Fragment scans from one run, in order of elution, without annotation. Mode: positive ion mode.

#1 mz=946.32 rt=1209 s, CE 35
279.03 88
308.64 21
441.25 74
446.81 88
466.94 81
470.94 15
484.61 28
646.74 36
665.00 23
695.40 28
748.67 15
909.61 47
910.34 67
911.13 100
946.13 51

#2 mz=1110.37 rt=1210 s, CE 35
324.79 27
338.68 49
452.86 26
466.27 28
466.95 35
470.40 48
471.05 100
484.48 29
500.79 63
588.86 20
603.04 16
610.76 34
616.81 16
629.02 18
646.62 66
770.58 18
964.09 25
1092.21 19

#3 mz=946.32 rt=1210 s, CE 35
284.95 13
308.80 57
420.39 22
456.56 31
467.24 14
471.20 20
484.58 100
616.83 24
628.50 39
632.87 22
646.58 40
779.23 14
796.27 33
910.66 30

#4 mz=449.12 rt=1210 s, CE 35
185.97 10
204.00 24
268.00 100
317.26 4
318.04 4

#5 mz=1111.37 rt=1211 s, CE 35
338.58 65
339.22 36
440.94 98
448.33 42
465.02 31
466.99 88
470.42 100
471.07 78
484.39 41
485.00 75
485.99 33
500.67 34
501.96 30
593.41 42
616.75 47
627.98 93
629.14 55
646.79 79

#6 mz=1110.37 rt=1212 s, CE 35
323.50 20
324.93 29
338.99 42
423.01 24
440.50 50
441.12 19
456.80 32
466.86 100
470.69 74
484.58 15
500.84 63
616.88 21
646.18 27
646.83 84
778.67 24
930.25 24
963.73 20
1091.92 20

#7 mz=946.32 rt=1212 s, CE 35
338.91 100
416.94 26
440.94 72
470.78 26
539.10 26
572.92 12
616.28 19
632.93 12
708.12 68
742.16 12
796.44 41
890.99 18
910.70 77

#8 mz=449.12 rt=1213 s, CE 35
185.98 7
203.94 32
268.06 100
431.12 8

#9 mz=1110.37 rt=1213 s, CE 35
338.93 51
431.03 31
441.06 73
441.70 72
457.11 75
467.29 47
470.83 68
484.63 58
486.02 33
497.39 26
500.63 100
501.69 39
602.42 33
603.42 47
647.69 49
648.66 42
931.14 40
965.13 39

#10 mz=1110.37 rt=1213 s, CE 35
338.84 20
431.04 22
434.69 13
440.82 43
448.63 17
454.95 9
466.84 100
470.75 66
482.80 13
484.78 53
485.94 14
500.71 31
602.85 25
610.79 29
646.49 73
647.48 8
778.70 9
977.85 29

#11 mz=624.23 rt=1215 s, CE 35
265.10 4
295.08 20
312.86 10
324.88 17
342.92 7
381.87 7
423.03 6
426.82 39
429.58 8
456.54 18
461.16 6
462.22 8
474.09 8
474.89 9
543.78 4
549.74 6
588.63 58
606.57 100

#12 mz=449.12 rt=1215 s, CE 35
185.98 16
203.98 24
244.93 11
262.93 25
268.00 100
299.11 9
302.18 11
313.88 9
316.13 11
317.58 12
320.31 25
328.98 12
344.43 9
384.13 17
413.07 27
422.97 17
431.09 42
435.80 14

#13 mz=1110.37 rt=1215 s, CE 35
395.30 42
434.87 46
440.40 62
441.31 30
452.76 49
458.08 26
466.92 72
470.62 89
484.80 100
562.83 26
579.20 26
617.69 32
646.41 46
846.18 25
930.33 33
935.56 26
1011.72 41
1093.47 41

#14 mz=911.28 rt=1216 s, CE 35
821.36 85
892.41 100

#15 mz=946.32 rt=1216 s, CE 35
538.29 49
541.97 35
664.06 100

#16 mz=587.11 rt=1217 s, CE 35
195.99 16
344.67 5
357.96 100
424.71 5
437.86 16
505.84 11
506.62 65

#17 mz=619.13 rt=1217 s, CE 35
195.96 20
275.96 3
325.17 3
357.87 100
376.79 4
437.92 6
456.36 4
457.04 4
538.06 17
538.84 91

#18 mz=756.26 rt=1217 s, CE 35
228.95 9
246.82 11
258.94 12
264.94 30
276.98 6
294.92 96
312.94 7
317.14 4
322.95 5
324.73 100
342.64 30
390.66 4
426.75 38
456.02 7
456.79 36
474.52 11
588.33 5
589.05 4

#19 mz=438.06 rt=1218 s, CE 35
179.99 13
196.04 10
243.77 33
256.17 14
257.85 10
265.12 12
274.04 12
311.01 8
357.92 100
359.28 21
363.17 9
370.22 9
374.70 8
401.35 8
405.31 7
418.84 10
419.76 24
421.19 10

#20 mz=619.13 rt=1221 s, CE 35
195.99 20
357.87 100
376.76 5
437.87 8
456.73 4
538.08 23
538.74 79

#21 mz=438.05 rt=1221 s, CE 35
195.06 14
195.99 25
227.14 10
275.12 8
276.00 9
291.99 12
317.75 8
355.31 7
357.99 100
373.41 9
388.29 11
391.07 12
393.84 31
415.48 15
419.18 34
420.15 10
421.20 16
428.62 7

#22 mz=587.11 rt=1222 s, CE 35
195.94 18
344.74 7
357.97 100
424.81 4
437.77 13
505.58 3
506.51 73

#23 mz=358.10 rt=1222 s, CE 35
127.98 5
196.02 100
229.14 6
325.02 11
340.34 6

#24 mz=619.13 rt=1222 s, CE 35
357.92 56
358.81 38
377.79 11
401.12 27
427.19 7
427.95 14
437.66 8
453.39 15
456.25 16
457.69 9
473.16 9
483.13 8
483.88 8
539.36 98
540.14 100
556.26 6
563.87 13
601.47 20

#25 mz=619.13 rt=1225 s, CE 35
196.00 20
357.89 100
376.68 6
437.74 11
456.85 4
538.00 11
538.67 96

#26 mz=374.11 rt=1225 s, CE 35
136.06 4
165.00 13
181.99 100
258.96 3
356.07 8

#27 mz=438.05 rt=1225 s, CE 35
358.00 4
393.97 100
419.94 10

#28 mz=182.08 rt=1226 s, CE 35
135.94 26
164.91 100

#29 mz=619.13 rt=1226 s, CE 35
195.82 9
241.07 7
248.21 7
259.85 6
357.95 36
358.84 54
359.48 7
400.81 12
427.56 16
438.07 7
439.78 5
535.25 8
539.02 17
539.75 100
556.11 10
563.94 16
601.28 10
602.32 12

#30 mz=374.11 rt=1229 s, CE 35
135.97 6
165.01 10
182.03 100

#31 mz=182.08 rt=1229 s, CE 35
135.95 26
164.91 100

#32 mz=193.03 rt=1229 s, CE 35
146.81 7
174.82 100

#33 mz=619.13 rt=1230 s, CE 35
196.01 11
196.92 7
248.09 10
357.97 55
359.07 52
371.95 11
377.76 4
428.19 18
438.99 14
473.22 7
506.34 6
521.93 5
539.76 100
555.91 5
563.96 6
571.55 6
601.42 7
609.04 5

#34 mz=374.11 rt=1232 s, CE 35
136.02 6
164.95 13
181.97 100

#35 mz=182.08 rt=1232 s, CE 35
135.93 24
164.92 100

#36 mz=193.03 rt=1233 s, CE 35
146.95 10
174.90 100

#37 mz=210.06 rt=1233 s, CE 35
174.92 6
192.80 100

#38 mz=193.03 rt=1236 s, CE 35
146.79 16
148.07 12
149.11 6
164.86 11
174.28 5
174.96 100
175.97 10

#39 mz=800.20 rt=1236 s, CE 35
295.11 19
309.41 100
315.32 48
324.73 8
359.94 20
362.00 20
478.94 12
517.14 11
522.04 29
709.14 9

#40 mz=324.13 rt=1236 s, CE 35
131.91 19
212.11 4
268.13 100

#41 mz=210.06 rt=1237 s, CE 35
174.90 6
192.81 100

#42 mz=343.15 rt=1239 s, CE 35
162.04 13
164.96 5
181.96 100

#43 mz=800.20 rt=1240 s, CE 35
258.93 34
295.32 85
346.12 100
356.44 42
359.03 43
404.16 30
627.39 99
701.94 48
719.84 19
781.48 35
782.24 33

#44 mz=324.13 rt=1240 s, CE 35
132.01 18
268.14 100

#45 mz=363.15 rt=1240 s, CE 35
165.10 7
181.99 71
243.35 8
256.98 7
271.15 4
273.06 7
298.22 13
299.27 100
315.10 4
316.53 13
317.26 18
318.57 6
319.40 5
328.29 6
331.01 7
331.92 5
345.09 66
346.17 20

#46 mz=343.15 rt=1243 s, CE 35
161.95 15
164.95 6
181.94 100

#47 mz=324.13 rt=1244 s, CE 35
131.93 16
268.13 100

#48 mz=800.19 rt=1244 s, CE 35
226.07 33
362.29 40
494.90 35
639.36 100
685.05 28
701.81 55

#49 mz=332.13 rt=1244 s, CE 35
151.93 7
169.95 8
314.13 100

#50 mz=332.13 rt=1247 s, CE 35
152.01 7
169.96 8
314.17 100

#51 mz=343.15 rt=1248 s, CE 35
162.04 20
165.00 7
181.97 100

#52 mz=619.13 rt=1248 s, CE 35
195.90 19
245.10 3
357.90 82
383.20 6
426.96 4
437.89 28
538.56 100
539.32 3
600.04 4
601.11 14

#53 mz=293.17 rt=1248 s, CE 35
85.79 5
131.94 49
162.03 100
246.83 5
264.75 4
275.01 8

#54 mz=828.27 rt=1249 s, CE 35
255.29 23
260.04 25
269.05 10
277.99 40
282.75 12
287.16 29
307.04 23
364.68 34
372.22 8
402.50 17
545.38 7
645.27 30
647.14 9
660.17 46
677.86 100
695.97 8
729.93 9
810.24 40

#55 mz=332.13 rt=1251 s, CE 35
151.94 6
169.99 9
314.13 100

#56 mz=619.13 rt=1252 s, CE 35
195.97 16
247.84 4
357.85 100
359.30 3
376.67 9
394.23 8
427.04 11
437.62 17
473.24 4
538.48 70
539.09 22
601.15 33

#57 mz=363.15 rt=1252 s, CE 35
164.98 4
181.99 100
223.05 4
232.01 5
299.05 45
317.01 12
345.01 8
346.00 4

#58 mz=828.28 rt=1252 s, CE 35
242.04 17
246.99 12
255.04 15
277.99 13
287.18 9
307.05 11
314.53 24
364.76 30
399.99 11
439.14 21
462.96 18
479.51 10
646.81 10
659.47 14
660.16 9
678.04 100
680.19 9
809.89 26

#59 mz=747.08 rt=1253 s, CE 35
284.14 11
351.26 14
355.06 18
555.15 20
564.88 32
596.38 16
605.95 100
615.11 43
648.03 24
686.39 29
692.35 49
728.74 14

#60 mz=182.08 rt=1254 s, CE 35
135.91 24
164.93 100

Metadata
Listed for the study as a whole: Daucus carota, Capsicum annuum, Malus pumila, Brassica oleracea var. italica
Acquired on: LTQ-FT (Thermo Fisher Scientific)
Run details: organism: Brassica oleracea var. italica; isolate: KDRI2022_SE62_KP002; tissue: stalk and floret
Dataset: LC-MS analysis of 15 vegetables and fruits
